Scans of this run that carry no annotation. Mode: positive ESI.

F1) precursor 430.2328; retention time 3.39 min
216.123[999]
166.124[310]
123.113[217]
143.118[217]
115.039[212]
44.966[202]
314.115[202]
399.097[202]
133.043[197]
159.065[187]
144.067[182]
242.130[182]
218.878[177]
216.180[172]
317.213[172]
149.021[153]
217.115[148]
303.081[148]

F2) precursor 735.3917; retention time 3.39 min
298.197[999]
581.383[809]
166.154[659]
288.932[340]
588.261[340]
582.376[306]
228.111[299]
402.752[292]
213.031[279]
705.225[272]
133.043[258]
315.044[245]
645.259[231]
567.126[224]
110.090[217]
523.755[217]
332.905[211]
665.729[204]

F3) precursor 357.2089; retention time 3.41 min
143.095[999]
202.106[867]
115.042[534]
159.065[534]
123.119[528]
216.122[509]
156.103[346]
102.094[339]
264.940[339]
285.182[339]
324.220[333]
250.147[320]
142.968[308]
145.050[302]
223.136[283]
191.977[276]
166.158[270]
168.095[270]

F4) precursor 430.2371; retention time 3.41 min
216.124[999]
159.065[591]
115.041[449]
217.125[305]
102.090[276]
99.045[258]
101.889[160]
103.081[160]
295.198[145]
95.087[141]
123.116[141]
161.997[141]
345.348[141]
242.133[138]
281.811[129]
279.001[126]
176.089[122]
70.976[119]

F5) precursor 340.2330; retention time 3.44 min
239.116[999]
194.097[801]
182.158[603]
265.134[415]
221.107[405]
245.150[405]
269.077[386]
197.067[377]
238.062[377]
58.903[358]
195.100[358]
103.053[320]
145.055[320]
55.005[302]
150.944[302]
252.095[302]
255.100[292]
118.078[283]

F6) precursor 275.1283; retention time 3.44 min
216.938[999]
194.098[634]
218.169[612]
234.943[537]
201.029[516]
199.919[483]
162.996[473]
163.032[430]
195.094[419]
167.067[387]
202.030[376]
228.102[376]
234.989[365]
156.890[354]
208.923[354]
164.104[344]
159.946[322]
193.076[311]

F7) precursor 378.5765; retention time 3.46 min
263.881[999]
265.882[873]
261.883[865]
202.107[755]
136.042[472]
234.153[409]
255.205[385]
56.075[370]
56.055[354]
145.046[346]
313.212[346]
161.063[338]
154.996[330]
245.081[330]
183.970[315]
264.884[307]
142.117[291]
158.863[291]

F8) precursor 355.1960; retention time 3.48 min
144.078[999]
212.130[679]
355.196[544]
116.043[305]
225.058[295]
145.053[265]
196.956[265]
147.112[255]
136.077[245]
213.133[245]
143.076[240]
203.107[240]
253.073[240]
165.128[230]
194.120[225]
321.164[225]
139.007[220]
185.079[220]

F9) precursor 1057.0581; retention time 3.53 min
944.007[999]
945.004[304]
181.074[277]
132.979[266]
509.226[250]
138.053[239]
687.901[228]
136.068[223]
742.689[217]
912.659[217]
134.039[201]
602.691[195]
923.043[190]
720.632[185]
471.413[174]
508.830[174]
709.476[174]
819.675[174]

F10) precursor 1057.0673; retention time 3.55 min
943.970[999]
136.071[968]
582.828[614]
292.100[500]
114.104[468]
289.128[458]
200.954[427]
533.042[416]
697.950[416]
944.988[406]
1000.885[395]
782.023[375]
135.136[364]
560.806[364]
641.860[364]
758.925[354]
812.176[354]
566.704[343]

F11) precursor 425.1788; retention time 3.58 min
126.127[999]
206.036[532]
126.037[516]
110.056[483]
268.059[459]
159.026[410]
202.104[410]
258.945[393]
169.090[377]
363.039[360]
232.849[328]
241.072[319]
205.128[295]
221.045[295]
341.037[279]
341.229[270]
323.232[262]
298.851[254]

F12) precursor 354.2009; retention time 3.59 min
235.073[999]
207.078[753]
253.087[397]
252.078[325]
249.086[322]
295.125[307]
277.122[276]
249.122[250]
167.094[231]
143.096[212]
188.870[204]
178.959[197]
234.107[185]
125.894[178]
179.087[178]
237.069[178]
243.100[178]
217.121[174]

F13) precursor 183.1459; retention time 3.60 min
116.975[999]
138.962[592]
98.977[495]
160.950[437]
158.971[398]
97.969[388]
167.075[281]
127.890[262]

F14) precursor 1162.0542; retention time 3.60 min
241.070[999]
239.081[697]
588.825[479]
855.701[462]
242.084[395]
151.951[361]
644.834[361]
724.634[361]
944.006[353]
928.633[336]
184.159[311]
190.842[302]
693.844[285]
793.262[285]
969.425[285]
1008.494[285]
705.865[277]
936.127[277]

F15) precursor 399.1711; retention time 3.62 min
105.033[999]
122.062[202]
113.070[115]
123.067[115]
174.098[113]
217.113[110]
95.061[97]
225.062[93]
201.102[90]
173.103[85]
114.105[79]
106.037[76]
93.038[72]
120.091[71]
192.098[71]
182.104[70]
219.110[66]
340.136[64]

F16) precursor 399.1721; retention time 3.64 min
105.033[999]
122.059[291]
113.071[101]
173.108[95]
95.058[93]
399.175[92]
114.100[88]
201.100[85]
104.050[84]
216.112[83]
156.098[74]
106.035[72]
340.129[71]
217.116[69]
308.119[67]
130.094[66]
173.084[61]
112.089[60]

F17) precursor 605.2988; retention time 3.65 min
195.062[999]
605.301[490]
253.108[463]
196.064[220]
152.047[180]
393.238[176]
153.137[160]
376.461[125]
167.067[113]
399.042[109]
590.275[107]
111.088[102]
245.028[102]
112.091[96]
156.945[93]
114.066[91]
139.082[91]
254.106[91]

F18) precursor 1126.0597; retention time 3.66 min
205.134[999]
205.061[405]
594.946[405]
606.812[396]
783.795[388]
381.222[362]
223.127[353]
281.136[319]
209.119[310]
684.288[310]
813.669[293]
944.017[293]
549.350[284]
687.869[284]
856.138[276]
206.059[267]
873.628[258]
826.751[250]

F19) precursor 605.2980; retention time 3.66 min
195.066[999]
253.103[238]
605.307[234]
394.245[206]
153.136[196]
345.763[128]
413.067[119]
483.981[115]
165.924[111]
252.130[104]
307.194[104]
110.096[100]
138.030[100]
262.106[100]
103.090[96]
197.069[96]
452.315[94]
98.093[91]

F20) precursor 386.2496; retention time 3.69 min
122.070[999]
95.087[573]
136.063[534]
123.114[437]
386.254[346]
136.112[329]
265.196[324]
96.058[318]
124.114[318]
142.086[312]
150.101[307]
146.066[301]
148.096[301]
208.015[301]
324.210[301]
116.107[295]
126.093[295]
304.958[295]

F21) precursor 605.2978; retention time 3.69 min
195.063[999]
494.985[383]
152.041[302]
153.138[290]
395.245[261]
423.950[256]
152.978[244]
253.106[232]
485.962[232]
194.092[221]
226.254[215]
393.269[215]
436.892[215]
182.174[209]
381.906[203]
382.856[197]
407.857[192]
361.856[186]

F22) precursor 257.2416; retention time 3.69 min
185.125[999]
149.018[627]
102.098[584]
198.927[531]
183.905[510]
158.091[500]
120.954[489]
197.121[468]
240.172[468]
49.965[457]
144.928[446]
155.028[436]
212.097[436]
182.096[425]
159.099[414]
180.919[414]
255.116[383]
125.017[361]

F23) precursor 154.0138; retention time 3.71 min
98.999[999]
61.926[491]
66.037[473]
51.896[438]
125.023[438]
100.001[430]
64.947[412]
90.033[412]
116.943[394]
116.926[386]
100.996[368]
124.056[351]
113.960[342]
126.013[333]
119.049[324]
119.027[298]
123.047[272]

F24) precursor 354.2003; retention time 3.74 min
249.118[999]
252.070[724]
234.106[674]
295.128[608]
235.074[583]
236.087[466]
233.079[425]
241.093[425]
145.046[416]
168.059[408]
236.134[408]
194.011[400]
150.844[391]
188.099[375]
134.875[366]
255.112[366]
202.104[358]
277.119[358]

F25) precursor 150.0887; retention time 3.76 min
106.066[999]
107.071[935]
106.012[666]
91.054[548]
135.097[548]
134.097[516]
93.036[419]
106.026[172]
103.049[97]

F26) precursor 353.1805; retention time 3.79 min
144.079[999]
166.173[353]
235.080[323]
145.086[303]
156.078[293]
192.100[282]
205.125[267]
145.046[262]
143.094[257]
131.067[247]
159.041[242]
241.072[242]
208.089[237]
209.089[232]
211.121[227]
216.095[227]
251.132[217]
296.145[212]

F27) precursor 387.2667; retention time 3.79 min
205.131[999]
206.129[406]
178.028[335]
193.141[322]
248.970[284]
223.145[264]
319.187[251]
239.081[245]
242.973[226]
265.098[226]
113.001[219]
167.087[219]
217.112[206]
271.029[206]
336.915[206]
246.873[200]
298.194[200]
178.124[193]

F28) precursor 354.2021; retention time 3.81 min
249.136[999]
235.070[844]
207.079[783]
198.933[608]
202.112[598]
295.128[587]
188.061[556]
219.075[556]
248.904[546]
296.135[525]
146.977[484]
253.085[484]
247.076[474]
247.104[463]
258.945[463]
181.061[453]
255.098[453]
248.088[443]

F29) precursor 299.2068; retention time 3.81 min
184.112[999]
98.095[789]
164.073[445]
251.769[445]
181.085[437]
99.115[420]
115.097[420]
223.014[411]
102.091[395]
204.024[395]
240.175[395]
186.117[378]
210.121[378]
196.107[369]
238.148[353]
146.059[344]
183.091[336]
272.026[336]

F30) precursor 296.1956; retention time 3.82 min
98.096[999]
198.128[413]
226.164[391]
172.919[376]
217.942[355]
143.098[348]
100.005[333]
136.077[333]
196.096[311]
184.840[304]
214.918[282]
267.951[282]
194.927[268]
184.105[261]
170.101[246]
184.054[239]
154.078[217]
227.120[217]

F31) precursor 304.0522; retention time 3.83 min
216.951[999]
118.078[383]
117.068[226]
217.952[93]
304.050[78]
44.967[73]
103.051[62]
145.046[61]
89.036[59]
144.943[55]
121.845[53]
218.950[53]
76.895[52]
176.100[52]
165.919[51]
244.981[51]
115.059[50]
175.098[50]

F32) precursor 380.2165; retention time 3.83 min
380.220[999]
243.135[768]
91.053[463]
92.058[447]
151.087[400]
91.071[337]
215.114[331]
254.134[300]
156.101[294]
132.081[289]
143.094[289]
95.059[279]
189.101[279]
378.212[268]
147.153[263]
184.092[263]
150.065[258]
211.069[258]

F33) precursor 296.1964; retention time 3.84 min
198.124[999]
115.063[843]
171.110[765]
158.094[753]
212.140[688]
185.118[610]
217.091[610]
99.099[584]
181.112[584]
154.058[571]
257.142[571]
255.024[558]
98.096[545]
199.135[545]
278.147[545]
96.077[493]
151.020[493]
174.051[493]

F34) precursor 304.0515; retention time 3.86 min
216.949[999]
133.098[313]
132.908[273]
153.062[273]
157.092[263]
184.076[259]
116.103[239]
116.064[234]
55.067[214]
245.983[214]
110.987[209]
117.071[204]
97.989[194]
101.945[194]
290.975[194]
258.097[189]
217.952[169]
187.023[164]

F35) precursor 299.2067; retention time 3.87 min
299.210[999]
212.140[653]
121.081[538]
154.063[538]
199.143[519]
140.916[500]
222.123[490]
220.001[461]
196.108[451]
189.149[442]
224.145[442]
127.018[432]
184.110[432]
228.114[403]
111.011[394]
202.109[384]
185.122[375]
254.182[365]

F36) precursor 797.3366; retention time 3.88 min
399.175[999]
400.175[193]
219.107[151]
173.106[121]
122.057[120]
244.113[113]
313.695[101]
374.867[93]
217.127[83]
384.196[80]
213.072[76]
106.041[75]
261.144[75]
341.133[75]
444.756[73]
291.267[70]
478.096[70]
216.116[68]

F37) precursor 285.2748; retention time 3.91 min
198.122[999]
164.969[581]
212.137[520]
202.129[479]
222.940[479]
184.117[459]
100.110[449]
210.116[449]
179.103[438]
200.133[398]
176.907[387]
201.055[367]
185.117[357]
128.059[336]
182.096[326]
224.103[326]
174.958[316]
227.093[285]

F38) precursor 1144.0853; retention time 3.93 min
223.089[999]
224.102[442]
943.992[394]
947.054[320]
905.368[292]
872.805[279]
180.082[272]
221.110[265]
223.160[265]
242.099[265]
850.673[265]
881.984[258]
224.071[251]
413.739[245]
181.093[231]
422.182[231]
568.473[224]
594.704[224]

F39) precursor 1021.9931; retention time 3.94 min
943.987[999]
389.156[687]
686.450[644]
809.286[591]
376.851[537]
556.746[526]
209.104[516]
214.087[494]
945.045[483]
702.859[473]
133.977[462]
604.706[451]
652.352[451]
868.799[430]
557.798[419]
454.896[408]
277.126[365]
785.317[365]

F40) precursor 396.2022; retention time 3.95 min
165.070[999]
123.024[491]
166.071[205]
105.031[149]
209.061[149]
216.109[149]
87.867[143]
179.981[135]
269.950[135]
106.071[132]
194.967[132]
225.076[132]
120.895[127]
222.919[127]
98.059[116]
119.073[116]
201.103[116]
286.131[113]

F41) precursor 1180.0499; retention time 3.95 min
259.059[999]
943.996[368]
873.599[222]
944.985[192]
257.113[188]
143.032[184]
1014.750[184]
945.011[180]
489.761[176]
499.388[173]
946.436[165]
107.962[161]
1074.964[158]
260.057[154]
913.069[154]
154.090[150]
769.661[146]
966.577[146]

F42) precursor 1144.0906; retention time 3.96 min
223.095[999]
224.098[264]
223.135[178]
891.569[164]
674.214[154]
96.001[118]
397.183[118]
133.980[116]
753.906[113]
542.004[108]
259.057[102]
766.654[102]
866.841[100]
880.118[100]
215.029[94]
489.171[89]
420.920[86]
441.288[83]

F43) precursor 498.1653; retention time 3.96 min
291.067[999]
221.113[310]
130.080[238]
292.076[233]
310.030[228]
333.074[228]
341.417[228]
254.925[209]
400.845[189]
245.144[184]
223.080[179]
259.057[179]
261.134[179]
376.202[179]
263.122[165]
243.731[160]
416.948[141]
480.781[136]

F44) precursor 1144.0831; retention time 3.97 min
223.093[999]
224.102[319]
943.995[192]
81.030[168]
841.069[151]
97.991[148]
1060.531[121]
980.500[118]
228.087[115]
227.162[109]
241.072[109]
290.121[109]
683.975[103]
732.289[103]
119.869[92]
801.621[92]
814.316[86]
558.706[83]

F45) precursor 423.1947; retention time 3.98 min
223.093[999]
231.146[660]
313.311[495]
123.030[460]
185.117[460]
158.006[452]
224.112[417]
253.082[417]
197.110[391]
204.103[391]
222.147[391]
281.894[391]
165.072[365]
225.144[365]
257.963[356]
319.995[348]
100.110[339]
149.040[339]

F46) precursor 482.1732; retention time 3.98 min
275.063[999]
276.078[692]
247.076[552]
301.973[535]
283.209[456]
133.092[447]
222.159[447]
131.083[430]
123.118[412]
249.083[412]
359.139[412]
414.107[394]
268.111[368]
317.084[368]
150.104[359]
401.287[359]
280.179[350]
210.093[324]

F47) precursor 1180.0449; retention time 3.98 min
259.057[999]
943.975[345]
863.422[268]
244.885[215]
192.957[198]
907.298[188]
257.110[168]
837.839[158]
149.950[154]
260.050[154]
259.131[144]
944.980[144]
907.885[131]
260.125[127]
736.259[124]
277.061[117]
660.890[117]
854.636[104]

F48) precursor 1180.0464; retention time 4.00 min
259.057[999]
943.983[718]
907.711[392]
822.824[385]
573.281[363]
223.130[318]
925.555[303]
786.751[296]
860.757[296]
341.141[289]
263.056[281]
318.167[281]
549.957[274]
260.122[266]
503.926[266]
945.006[266]
945.987[259]
255.164[244]

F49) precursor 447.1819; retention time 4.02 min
113.108[999]
141.139[844]
447.180[706]
319.058[442]
258.993[344]
299.226[327]
313.153[321]
112.093[316]
240.115[316]
268.036[316]
184.132[287]
238.068[281]
287.077[276]
331.968[276]
337.884[270]
168.139[264]
102.855[258]
170.093[258]

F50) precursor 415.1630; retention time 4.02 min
178.030[999]
150.036[522]
179.030[441]
109.012[340]
109.137[289]
180.036[264]
289.145[254]
303.195[254]
192.034[249]
164.946[238]
185.114[223]
174.036[218]
271.981[213]
350.155[213]
395.942[208]
284.974[198]
310.090[198]
328.132[198]

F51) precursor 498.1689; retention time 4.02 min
291.064[999]
292.067[394]
263.129[165]
259.057[159]
229.059[142]
95.046[139]
263.065[139]
359.875[116]
290.063[114]
331.925[114]
130.092[111]
333.955[111]
333.981[111]
496.261[111]
289.680[108]
323.232[105]
333.080[105]
491.833[105]

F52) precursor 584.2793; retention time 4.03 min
270.172[999]
539.283[543]
464.245[424]
273.180[384]
389.093[376]
210.091[336]
298.215[336]
424.082[336]
344.808[320]
105.071[312]
285.192[296]
335.044[296]
528.086[296]
372.006[280]
210.948[272]
271.151[272]
395.879[272]
196.105[264]

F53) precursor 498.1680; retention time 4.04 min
291.064[999]
259.055[364]
292.069[224]
260.055[188]
292.124[155]
250.048[133]
113.057[121]
130.086[117]
273.046[117]
232.281[112]
254.220[112]
95.048[109]
293.059[107]
334.074[105]
115.050[100]
259.015[100]
294.084[100]
222.144[97]

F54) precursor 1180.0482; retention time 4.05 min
259.056[999]
943.998[243]
260.061[218]
261.057[145]
195.183[136]
804.124[115]
132.981[111]
705.468[111]
130.994[107]
203.828[99]
1130.446[99]
254.865[97]
739.735[84]
46.945[82]
277.075[82]
828.549[82]
230.057[78]
680.757[78]

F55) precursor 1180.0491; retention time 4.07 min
259.058[999]
945.006[241]
730.222[218]
262.136[202]
943.981[182]
107.966[179]
313.079[166]
373.062[153]
815.912[137]
206.084[133]
889.163[127]
902.118[127]
254.014[120]
638.008[120]
999.859[120]
506.028[117]
520.157[117]
562.159[117]

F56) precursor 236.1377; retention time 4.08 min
142.124[999]
136.051[762]
124.110[587]
136.073[534]
127.087[465]
109.029[427]
182.923[427]
93.036[351]
112.923[351]
163.131[351]
122.966[343]
86.000[328]
111.078[328]
236.135[313]
154.936[305]
138.044[297]
207.080[297]
216.927[290]

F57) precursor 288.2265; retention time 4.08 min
217.059[999]
273.057[861]
189.069[837]
212.982[662]
128.063[649]
102.081[612]
110.975[575]
193.084[549]
196.106[549]
181.077[500]
183.080[500]
226.152[500]
263.054[500]
183.102[475]
186.115[475]
133.028[462]
172.100[462]
185.110[450]

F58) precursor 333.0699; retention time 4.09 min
291.060[999]
217.062[602]
273.069[338]
92.060[317]
177.078[307]
143.089[296]
126.975[280]
174.795[280]
219.075[275]
258.285[275]
190.092[254]
203.112[254]
274.059[254]
273.057[238]
145.053[233]
197.104[233]
262.119[233]
216.066[227]

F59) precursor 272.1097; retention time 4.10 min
202.060[999]
230.065[829]
120.044[728]
159.053[554]
132.043[335]
157.038[279]
104.047[273]
148.040[271]
121.027[194]
121.047[172]
129.046[172]
130.030[159]
157.072[126]
212.146[124]
133.053[120]
70.930[112]
231.077[108]
230.011[105]

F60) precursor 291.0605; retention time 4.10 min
189.070[999]
217.063[932]
291.065[763]
245.055[407]
273.062[357]
263.073[332]
190.070[298]
115.052[295]
191.085[238]
208.081[230]
133.026[226]
218.066[198]
247.074[183]
200.050[161]
121.051[139]
248.082[139]
143.044[136]
187.043[134]

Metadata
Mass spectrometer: maXis
Study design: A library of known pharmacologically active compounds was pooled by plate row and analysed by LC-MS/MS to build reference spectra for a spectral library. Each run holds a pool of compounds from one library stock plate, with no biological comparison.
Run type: standard
Extract: methanol
Dose: 10 µM
Title: NIH Pharmacologically Active Library
Accession: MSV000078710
